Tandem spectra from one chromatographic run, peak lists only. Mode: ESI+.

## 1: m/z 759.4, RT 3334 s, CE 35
{"MZ": [250.2, 265.0, 303.2, 305.2, 384.1, 385.1, 414.8, 415.9, 435.2, 449.1, 464.6, 489.6, 537.2, 560.3, 566.9, 577.2, 597.4, 611.6, 612.3, 613.2, 635.6, 687.0, 723.5, 737.7, 740.3, 741.2, 742.2, 742.8],
 "abundance": [18.3, 27.3, 31.1, 27.1, 36.5, 49.4, 33.6, 20.1, 26.7, 28.8, 29.7, 31.5, 66.5, 20.7, 21.0, 37.3, 52.6, 17.6, 25.9, 100.0, 29.4, 28.4, 25.9, 42.4, 66.7, 80.7, 23.8, 36.2]}

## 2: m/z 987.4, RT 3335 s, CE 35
{"MZ": [404.5, 449.0, 459.2, 460.2, 476.3, 477.7, 490.5, 596.1, 613.2, 614.3, 620.9, 646.2, 652.4, 656.0, 668.1, 788.4, 801.5, 832.1, 865.2, 911.8, 912.5, 920.3, 937.3, 938.3, 955.5, 956.4, 969.2, 970.3],
 "abundance": [7.2, 6.8, 6.6, 6.2, 7.6, 4.3, 10.0, 5.2, 56.7, 69.0, 5.0, 8.7, 4.4, 4.2, 5.5, 11.5, 6.1, 7.4, 56.2, 12.5, 16.9, 7.2, 16.5, 48.3, 45.3, 100.0, 15.8, 20.1]}

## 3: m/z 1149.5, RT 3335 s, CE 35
{"MZ": [614.2, 646.2, 660.9, 701.4, 759.1, 794.4, 824.7, 832.5, 861.4, 864.4, 938.4, 955.9, 956.5, 970.5, 987.5, 988.2, 989.4, 995.3, 996.6, 1011.9, 1028.5, 1029.7, 1082.3, 1117.2, 1118.3, 1119.4, 1133.2, 1133.9],
 "abundance": [30.6, 7.3, 8.2, 7.7, 12.9, 9.0, 8.6, 11.3, 6.3, 9.6, 21.0, 21.7, 12.8, 17.1, 11.1, 91.5, 38.3, 14.9, 8.6, 8.3, 6.6, 14.3, 9.3, 10.6, 100.0, 32.1, 13.6, 15.2]}

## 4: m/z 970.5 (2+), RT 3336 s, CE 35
{"MZ": [385.3, 389.3, 541.0, 611.6, 740.2, 809.0, 836.8, 920.6, 938.3, 942.4, 952.4, 1754.7],
 "abundance": [29.2, 17.7, 63.2, 75.0, 40.6, 35.5, 71.6, 36.8, 100.0, 77.5, 37.1, 98.7]}

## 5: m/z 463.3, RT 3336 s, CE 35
{"MZ": [146.9, 187.1, 203.2, 211.2, 223.1, 225.0, 227.0, 239.2, 253.1, 255.2, 256.0, 265.2, 269.1, 271.2, 279.2, 281.2, 283.2, 299.2, 301.1, 315.2, 317.2, 323.2, 359.3, 391.2, 409.3, 417.3, 427.3, 445.3],
 "abundance": [5.3, 5.6, 6.5, 5.2, 7.5, 6.6, 7.9, 4.6, 8.1, 13.7, 6.4, 6.2, 5.8, 7.5, 5.0, 9.4, 25.2, 48.2, 21.2, 4.7, 9.3, 6.3, 4.7, 7.8, 16.5, 5.7, 29.9, 100.0]}

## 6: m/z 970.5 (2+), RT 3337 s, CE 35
{"MZ": [713.6, 837.8, 858.4, 938.3, 943.8],
 "abundance": [58.5, 100.0, 91.4, 92.5, 68.5]}

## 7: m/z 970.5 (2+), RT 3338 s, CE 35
{"MZ": [489.4, 600.3, 808.6, 834.4, 840.0, 896.0, 920.2, 940.4, 970.2],
 "abundance": [17.7, 25.5, 6.7, 28.2, 34.6, 29.1, 20.3, 25.7, 100.0]}

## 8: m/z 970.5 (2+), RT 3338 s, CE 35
{"MZ": [644.6, 808.8, 902.6, 938.3, 942.4],
 "abundance": [89.3, 90.6, 100.0, 55.6, 72.4]}

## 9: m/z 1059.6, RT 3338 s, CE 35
{"MZ": [755.4, 757.1, 808.7],
 "abundance": [100.0, 57.8, 39.9]}

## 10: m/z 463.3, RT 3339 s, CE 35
{"MZ": [159.0, 187.1, 189.2, 199.2, 203.2, 205.1, 215.2, 225.2, 227.1, 243.1, 253.2, 255.2, 267.2, 271.1, 281.2, 283.2, 297.2, 299.2, 301.3, 313.0, 315.2, 317.2, 363.3, 391.3, 399.3, 409.3, 427.3, 445.3],
 "abundance": [3.6, 5.7, 5.4, 3.3, 5.8, 3.5, 4.5, 5.5, 4.3, 7.0, 8.4, 7.7, 4.5, 10.1, 7.3, 8.9, 5.7, 31.6, 11.5, 4.0, 3.3, 11.7, 5.0, 4.3, 3.7, 13.7, 24.6, 100.0]}

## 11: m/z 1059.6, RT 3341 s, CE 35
{"MZ": [586.5, 735.4, 755.4, 757.6, 861.5, 897.7, 1059.8],
 "abundance": [59.5, 82.6, 81.5, 41.5, 100.0, 39.1, 72.8]}

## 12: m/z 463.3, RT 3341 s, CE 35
{"MZ": [159.1, 161.0, 187.0, 199.1, 201.1, 203.2, 205.2, 225.1, 227.1, 243.1, 253.1, 255.2, 269.2, 271.1, 281.2, 283.2, 297.3, 299.2, 301.1, 313.3, 315.2, 317.2, 363.3, 383.2, 391.3, 409.4, 427.3, 445.3],
 "abundance": [3.1, 4.3, 7.1, 3.7, 4.0, 6.7, 3.3, 4.2, 4.3, 8.6, 10.0, 6.9, 3.7, 11.3, 5.4, 8.6, 7.7, 31.5, 6.5, 3.4, 4.1, 17.1, 3.2, 5.2, 8.4, 16.3, 30.6, 100.0]}

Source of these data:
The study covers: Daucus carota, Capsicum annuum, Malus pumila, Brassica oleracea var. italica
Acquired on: LTQ-FT (Thermo Fisher Scientific)
Sample: tissue: fruit; isolate: KDRI2022_SE62_KP009; organism: Capsicum annuum
Project: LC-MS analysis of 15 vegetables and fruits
